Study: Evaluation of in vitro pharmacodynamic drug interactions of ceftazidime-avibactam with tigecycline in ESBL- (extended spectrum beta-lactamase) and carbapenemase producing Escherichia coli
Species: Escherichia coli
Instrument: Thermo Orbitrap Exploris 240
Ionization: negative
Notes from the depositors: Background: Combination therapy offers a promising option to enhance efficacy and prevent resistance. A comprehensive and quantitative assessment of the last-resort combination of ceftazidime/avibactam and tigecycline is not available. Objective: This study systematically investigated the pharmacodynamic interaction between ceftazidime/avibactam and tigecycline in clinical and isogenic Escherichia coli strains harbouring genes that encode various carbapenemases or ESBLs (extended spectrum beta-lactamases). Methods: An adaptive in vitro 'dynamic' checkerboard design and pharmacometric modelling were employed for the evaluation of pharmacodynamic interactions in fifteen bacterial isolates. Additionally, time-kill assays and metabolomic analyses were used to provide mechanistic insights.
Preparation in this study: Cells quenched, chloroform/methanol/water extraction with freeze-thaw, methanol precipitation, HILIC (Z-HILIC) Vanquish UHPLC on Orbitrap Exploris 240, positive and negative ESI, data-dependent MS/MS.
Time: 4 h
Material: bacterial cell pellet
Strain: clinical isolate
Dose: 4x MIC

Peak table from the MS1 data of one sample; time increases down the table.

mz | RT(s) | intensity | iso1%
66.0098 | 3 | 3.4e5 | -
117.0208 | 3 | 7.4e4 | -
145.0522 | 4 | 7.6e5 | -
118.0412 | 4 | 4.3e5 | -
131.0365 | 4 | 3.9e5 | -
133.0521 | 4 | 3.8e5 | -
90.0099 | 4 | 2.6e5 | -
116.0256 | 4 | 2.0e5 | -
179.0383 | 4 | 1.8e5 | -
142.0412 | 4 | 9.2e4 | -
143.0365 | 4 | 7.5e4 | -
210.0787 | 4 | 1.8e5 | -
196.0631 | 4 | 1.1e5 | -
169.0522 | 4 | 1.0e5 | -
223.0740 | 4 | 8.0e4 | -
61.0181 | 5 | 2.0e6 | -
224.0944 | 5 | 8.6e4 | -
61.0182 | 6 | 1.9e6 | -
83.0251 | 8 | 2.0e6 | -
61.0181 | 11 | 2.0e6 | -
61.0182 | 12 | 2.0e6 | -
121.0296 | 14 | 8.4e4 | -
171.8320 | 15 | 1.3e5 | -
73.0286 | 15 | 7.7e4 | -
109.0408 | 16 | 1.5e6 | -
91.0302 | 16 | 1.3e6 | -
107.0364 | 16 | 1.2e6 | -
145.0521 | 16 | 1.1e6 | 6
132.0569 | 16 | 7.7e5 | 8
124.0518 | 16 | 7.2e5 | 6
107.0445 | 16 | 6.9e5 | -
130.0412 | 16 | 6.6e5 | -
133.0521 | 16 | 5.5e5 | 5
118.0412 | 16 | 5.2e5 | -
131.0365 | 16 | 5.1e5 | -
82.0299 | 16 | 4.0e5 | -
148.0518 | 16 | 3.6e5 | -
105.0459 | 16 | 3.5e5 | -
65.9986 | 16 | 3.3e5 | -
123.0565 | 16 | 3.2e5 | -
147.0678 | 16 | 3.1e5 | -
136.0518 | 16 | 2.9e5 | -
116.0256 | 16 | 2.9e5 | -
134.0362 | 16 | 2.8e5 | -
150.0675 | 16 | 2.7e5 | -
110.0361 | 16 | 2.6e5 | -
138.0674 | 16 | 2.6e5 | -
144.0569 | 16 | 2.5e5 | -
104.0255 | 16 | 2.2e5 | -
96.0568 | 16 | 2.1e5 | -
134.0725 | 16 | 2.1e5 | -
107.0252 | 16 | 1.9e5 | -
146.0725 | 16 | 1.7e5 | -
108.0568 | 16 | 1.6e5 | -
149.0470 | 16 | 1.4e5 | -
81.0459 | 16 | 1.4e5 | -
121.0409 | 16 | 1.2e5 | -
158.0474 | 16 | 1.0e5 | -
135.0677 | 16 | 8.9e4 | -
106.0262 | 16 | 8.7e4 | -
61.0181 | 19 | 1.9e6 | -
66.0098 | 19 | 4.6e5 | -
90.0099 | 19 | 3.2e5 | -
117.0208 | 19 | 1.0e5 | -
194.9060 | 20 | 1.4e6 | -
171.8320 | 20 | 1.7e5 | -
117.0207 | 21 | 1.2e5 | -
145.0521 | 22 | 6.0e5 | -
66.0098 | 23 | 7.8e5 | -
92.0255 | 23 | 6.8e5 | -
90.0098 | 23 | 6.0e5 | -
131.0364 | 23 | 4.5e5 | -
116.0255 | 23 | 2.6e5 | -
69.0095 | 23 | 2.1e5 | -
108.0204 | 23 | 1.9e5 | -
93.0095 | 23 | 1.8e5 | -
135.0202 | 23 | 1.2e5 | -
120.0204 | 23 | 1.1e5 | -
137.0358 | 23 | 1.0e5 | -
94.0047 | 23 | 9.9e4 | -
89.0146 | 23 | 8.2e4 | -
119.0252 | 23 | 8.0e4 | -
135.0313 | 23 | 7.7e4 | -
119.0364 | 23 | 7.5e4 | -
61.0181 | 24 | 2.0e6 | -
141.0171 | 24 | 8.5e5 | -
121.0296 | 25 | 7.7e4 | -
116.9287 | 26 | 5.3e5 | -
171.8320 | 26 | 1.4e5 | -
83.0251 | 29 | 1.1e6 | -
61.0181 | 30 | 2.1e6 | -
145.0521 | 30 | 7.7e5 | -
68.0142 | 30 | 4.8e5 | -
171.8321 | 33 | 1.4e5 | -
141.0171 | 35 | 7.9e5 | -
131.0365 | 36 | 5.6e5 | -
104.0256 | 36 | 1.9e5 | -
110.0442 | 36 | 8.0e4 | -
157.0522 | 36 | 4.8e5 | -
213.0896 | 36 | 2.8e5 | -
212.0944 | 36 | 1.9e5 | -
210.0787 | 36 | 1.8e5 | -
184.0631 | 36 | 1.7e5 | -
187.0627 | 36 | 1.2e5 | -
174.0786 | 36 | 1.1e5 | -
196.0631 | 36 | 1.1e5 | -
134.0599 | 36 | 9.9e4 | -
214.0736 | 36 | 9.7e4 | -
228.0893 | 36 | 9.1e4 | -
158.0726 | 36 | 9.1e4 | -
142.0412 | 36 | 9.0e4 | -
174.0675 | 36 | 8.2e4 | -
117.0208 | 36 | 7.9e4 | -
182.0475 | 36 | 7.8e4 | -
61.0181 | 37 | 1.9e6 | -
172.0631 | 37 | 2.6e5 | -
183.0678 | 37 | 1.8e5 | -
237.0896 | 37 | 1.4e5 | -
211.0739 | 37 | 1.1e5 | -
252.1004 | 37 | 9.9e4 | -
223.0740 | 37 | 8.8e4 | -
243.1001 | 37 | 8.2e4 | -
251.1052 | 37 | 8.0e4 | -
255.1002 | 37 | 7.9e4 | -
66.0098 | 38 | 4.1e5 | -
90.0098 | 38 | 3.3e5 | -
116.0255 | 38 | 2.4e5 | -
106.0266 | 38 | 7.8e4 | -
160.9357 | 39 | 9.9e4 | -
623.5731 | 41 | 2.2e6 | 43
165.0410 | 41 | 1.8e6 | -
313.0788 | 41 | 1.4e6 | -
727.5663 | 41 | 1.3e6 | 51
567.5109 | 41 | 1.0e6 | 32
366.3383 | 41 | 8.6e5 | 23
701.5299 | 41 | 7.8e5 | 63
726.5587 | 41 | 5.7e5 | -
489.2779 | 41 | 4.5e5 | 35
697.5564 | 41 | 3.8e5 | 54
581.5268 | 41 | 3.5e5 | 40
653.5359 | 41 | 3.2e5 | 47
477.4682 | 41 | 2.8e5 | -
314.0778 | 41 | 2.6e5 | -
598.5164 | 41 | 2.3e5 | -
501.4168 | 41 | 2.2e5 | -
166.0407 | 41 | 2.1e5 | -
651.6051 | 41 | 2.0e5 | -
609.5211 | 41 | 1.9e5 | -
427.4162 | 41 | 1.9e5 | -
543.4645 | 41 | 1.9e5 | -
651.5199 | 41 | 1.8e5 | -
626.5471 | 41 | 1.8e5 | -
493.4993 | 41 | 2.0e6 | 43
491.4835 | 41 | 1.8e6 | 35
535.5462 | 41 | 1.6e6 | 40
507.5147 | 41 | 9.0e5 | 43
533.5304 | 41 | 8.4e5 | 42
124.0518 | 41 | 6.2e5 | -
435.4211 | 41 | 5.3e5 | 36
625.5049 | 41 | 4.0e5 | -
485.4215 | 41 | 3.9e5 | -
351.2334 | 41 | 3.7e5 | -
213.0896 | 41 | 3.5e5 | -
471.4420 | 41 | 3.5e5 | -
715.5454 | 41 | 3.3e5 | 52
463.4527 | 41 | 2.9e5 | -
443.4109 | 41 | 2.9e5 | -
189.0784 | 41 | 2.8e5 | -
527.4683 | 41 | 2.7e5 | -
205.0733 | 41 | 2.6e5 | -
429.3954 | 41 | 2.5e5 | -
539.4796 | 41 | 2.5e5 | -
555.5359 | 41 | 2.5e5 | -
513.4890 | 41 | 2.4e5 | -
210.0786 | 41 | 2.3e5 | -
296.2597 | 41 | 2.1e5 | -
412.3802 | 41 | 2.0e5 | -
427.3436 | 41 | 1.9e5 | -
667.5463 | 41 | 1.7e5 | 64
553.5203 | 41 | 1.5e5 | -
338.3069 | 41 | 1.5e5 | -
521.5304 | 41 | 1.5e5 | -
541.4474 | 41 | 1.5e5 | -
597.5828 | 41 | 1.4e5 | -
469.3904 | 41 | 1.4e5 | -
425.3069 | 41 | 1.4e5 | -
384.3489 | 41 | 1.3e5 | -
555.4997 | 41 | 1.3e5 | -
239.1051 | 41 | 1.2e5 | -
449.4368 | 42 | 2.2e6 | 30
91.0302 | 42 | 1.7e6 | -
465.4679 | 42 | 1.5e6 | 34
124.0518 | 42 | 1.5e6 | -
118.0412 | 42 | 1.1e6 | -
157.0522 | 42 | 1.1e6 | -
131.0365 | 42 | 1.1e6 | -
351.3273 | 42 | 1.0e6 | 20
92.0255 | 42 | 9.9e5 | -
186.0787 | 42 | 9.9e5 | -
171.0678 | 42 | 9.3e5 | -
68.0142 | 42 | 8.6e5 | -
310.2754 | 42 | 8.4e5 | -
577.5930 | 42 | 8.3e5 | 53
549.5616 | 42 | 7.9e5 | 35
159.0678 | 42 | 7.8e5 | -
393.3744 | 42 | 7.5e5 | 28
396.2188 | 42 | 7.0e5 | -
428.3749 | 42 | 6.7e5 | -
575.5772 | 42 | 6.5e5 | 37
82.0411 | 42 | 6.4e5 | -
121.0521 | 42 | 6.2e5 | -
148.0518 | 42 | 6.2e5 | -
619.6397 | 42 | 5.8e5 | 48
65.9986 | 42 | 5.4e5 | -
395.3898 | 42 | 5.4e5 | 35
122.0361 | 42 | 5.1e5 | -
136.0518 | 42 | 5.1e5 | -
66.0098 | 42 | 5.1e5 | -
172.0630 | 42 | 5.1e5 | -
421.4056 | 42 | 4.3e5 | -
571.4973 | 42 | 4.1e5 | 31
591.6086 | 42 | 3.9e5 | 57
465.4316 | 42 | 3.7e5 | -
173.0834 | 42 | 3.6e5 | -
225.0896 | 42 | 3.5e5 | -
175.0627 | 42 | 3.3e5 | -
443.3747 | 42 | 3.2e5 | -
459.3697 | 42 | 3.0e5 | -
90.0098 | 42 | 2.8e5 | -
442.3906 | 42 | 2.8e5 | -
617.6239 | 42 | 2.7e5 | -
479.4839 | 42 | 2.7e5 | -
399.3485 | 42 | 2.6e5 | -
108.0204 | 42 | 2.6e5 | -
396.3490 | 42 | 2.5e5 | -
487.4374 | 42 | 2.5e5 | -
429.3589 | 42 | 2.3e5 | -
315.0757 | 42 | 2.2e5 | -
415.3434 | 42 | 2.1e5 | -
519.5147 | 42 | 2.1e5 | -
212.0943 | 42 | 2.0e5 | -
313.2863 | 42 | 2.0e5 | -
413.2912 | 42 | 1.8e5 | -
185.0835 | 42 | 1.8e5 | -
202.0736 | 42 | 1.6e5 | -
599.5290 | 42 | 1.5e5 | -
513.4529 | 42 | 1.5e5 | -
61.0181 | 43 | 2.2e6 | -
423.4213 | 43 | 1.9e6 | 34
157.1236 | 43 | 1.6e6 | -
417.3227 | 43 | 9.1e5 | -
406.2353 | 43 | 8.0e5 | -
403.2354 | 43 | 7.8e5 | -
379.3588 | 43 | 5.3e5 | -
401.3279 | 43 | 4.3e5 | -
401.3643 | 43 | 3.6e5 | -
359.3171 | 43 | 3.6e5 | -
633.6547 | 43 | 3.2e5 | -
507.4786 | 43 | 3.0e5 | -
387.3488 | 43 | 2.9e5 | -
403.3434 | 43 | 2.5e5 | -
387.3122 | 43 | 2.4e5 | -
549.5257 | 43 | 2.4e5 | -
441.3591 | 43 | 2.2e5 | -
659.6706 | 43 | 2.2e5 | -
457.3539 | 43 | 2.0e5 | -
505.4990 | 43 | 1.9e5 | -
414.3593 | 43 | 1.9e5 | -
399.3121 | 43 | 1.9e5 | -
417.3591 | 43 | 1.8e5 | -
234.1946 | 43 | 1.7e5 | -
424.3884 | 43 | 1.4e5 | -
471.4058 | 43 | 1.4e5 | -
400.3439 | 43 | 1.4e5 | -
420.2510 | 43 | 2.0e6 | 27
453.3954 | 43 | 1.2e6 | 30
353.3428 | 43 | 1.2e6 | 28
349.2421 | 43 | 8.0e5 | -
389.2917 | 43 | 7.2e5 | 31
437.2411 | 43 | 7.1e5 | -
247.1705 | 43 | 6.6e5 | -
372.3125 | 43 | 6.2e5 | -
415.3070 | 43 | 6.2e5 | -
412.3439 | 43 | 5.4e5 | -
320.1618 | 43 | 4.6e5 | -
357.3016 | 43 | 4.0e5 | -
437.4367 | 43 | 3.7e5 | -
714.5778 | 43 | 3.2e5 | -
387.2759 | 43 | 3.1e5 | -
386.3282 | 43 | 2.9e5 | -
219.1756 | 43 | 2.7e5 | -
661.6867 | 43 | 2.7e5 | -
403.3069 | 43 | 2.5e5 | -
370.2969 | 43 | 2.4e5 | -
441.3953 | 43 | 2.3e5 | -
375.3120 | 43 | 2.3e5 | -
343.3223 | 43 | 2.1e5 | -
455.3167 | 43 | 2.1e5 | -
425.4005 | 43 | 2.1e5 | -
419.2304 | 44 | 1.4e6 | -
321.2107 | 44 | 1.2e6 | -
408.2147 | 44 | 7.6e5 | -
298.1659 | 44 | 6.6e5 | -
317.2700 | 44 | 4.6e5 | -
381.2475 | 44 | 4.2e5 | -
408.2064 | 44 | 4.2e5 | -
421.2996 | 44 | 4.1e5 | -
428.3385 | 44 | 3.9e5 | -
395.3536 | 44 | 3.7e5 | -
383.3538 | 44 | 3.0e5 | -
359.2807 | 44 | 3.0e5 | -
435.2250 | 44 | 2.8e5 | -
439.3796 | 44 | 2.3e5 | -
445.3905 | 44 | 2.3e5 | -
437.4003 | 44 | 2.1e5 | -
209.1548 | 44 | 1.8e5 | -
337.3115 | 44 | 1.8e6 | 20
379.2528 | 44 | 1.8e6 | -
221.1549 | 44 | 1.8e6 | -
658.5163 | 44 | 1.6e6 | 57
309.2801 | 44 | 1.6e6 | 24
656.5004 | 44 | 1.3e6 | 43
353.2161 | 44 | 9.9e5 | -
700.4360 | 44 | 9.3e5 | 27
381.3380 | 44 | 9.0e5 | -
714.4516 | 44 | 8.7e5 | 64
317.1396 | 44 | 5.8e5 | -
423.3849 | 44 | 5.6e5 | -
241.0567 | 44 | 4.7e5 | -
345.2287 | 44 | 4.7e5 | -
417.2509 | 44 | 4.2e5 | -
489.3254 | 44 | 3.9e5 | -
425.3642 | 44 | 3.8e5 | -
397.3330 | 44 | 3.3e5 | -
262.1814 | 44 | 3.2e5 | -
303.2540 | 44 | 2.2e5 | -
220.1468 | 44 | 2.0e5 | -
295.2642 | 45 | 2.0e6 | 19
223.0285 | 45 | 1.9e6 | -
381.2324 | 45 | 1.7e6 | 22
353.2008 | 45 | 1.5e6 | 20
377.2369 | 45 | 1.1e6 | -
565.5200 | 45 | 9.6e5 | 43
425.2584 | 45 | 9.0e5 | -
167.1443 | 45 | 8.3e5 | -
567.5361 | 45 | 7.2e5 | 46
254.1399 | 45 | 7.1e5 | -
225.1497 | 45 | 6.9e5 | -
134.8948 | 45 | 6.6e5 | -
191.1080 | 45 | 6.2e5 | -
426.2173 | 45 | 6.0e5 | -
240.0594 | 45 | 5.5e5 | -
70.8166 | 45 | 4.9e5 | -
403.2705 | 45 | 4.8e5 | -
70.3126 | 45 | 4.5e5 | -
295.1663 | 45 | 4.5e5 | -
314.1611 | 45 | 4.3e5 | -
469.2843 | 45 | 4.0e5 | -
337.1852 | 45 | 3.3e5 | -
259.2279 | 45 | 2.9e5 | -
263.1652 | 45 | 2.9e5 | -
322.1660 | 45 | 2.7e5 | -
333.2651 | 45 | 2.6e5 | -
154.0636 | 45 | 2.0e5 | -
351.2213 | 46 | 1.7e6 | -
537.4889 | 46 | 1.6e6 | 36
539.5049 | 46 | 1.2e6 | 47
353.3066 | 46 | 9.8e5 | -
397.2271 | 46 | 9.0e5 | -
249.1499 | 46 | 8.7e5 | -
63.8088 | 46 | 7.1e5 | -
355.3224 | 46 | 5.7e5 | -
341.3063 | 46 | 5.3e5 | -
388.2249 | 46 | 4.5e5 | -
337.2749 | 46 | 4.3e5 | -
361.2238 | 46 | 3.9e5 | -
301.2385 | 46 | 3.8e5 | -
337.2365 | 46 | 3.3e5 | -
371.2809 | 46 | 3.2e5 | -
186.1137 | 46 | 2.7e5 | -
375.2758 | 46 | 2.7e5 | -
389.2552 | 46 | 2.6e5 | -
363.2526 | 46 | 2.3e5 | -
367.2860 | 46 | 2.2e5 | -
481.4263 | 46 | 2.1e5 | -
628.4689 | 46 | 8.9e5 | 32
275.2228 | 46 | 5.1e5 | -
686.4199 | 46 | 5.0e5 | -
525.4884 | 46 | 4.7e5 | -
535.4734 | 46 | 4.6e5 | -
563.5044 | 46 | 4.3e5 | -
199.1341 | 46 | 4.3e5 | -
373.2602 | 46 | 3.7e5 | -
347.2080 | 46 | 3.6e5 | -
285.1708 | 46 | 2.9e5 | -
417.2126 | 46 | 2.5e5 | -
369.3017 | 46 | 2.5e5 | -
235.1704 | 46 | 2.0e5 | -
183.0109 | 46 | 1.8e5 | -
277.2174 | 47 | 2.0e6 | -
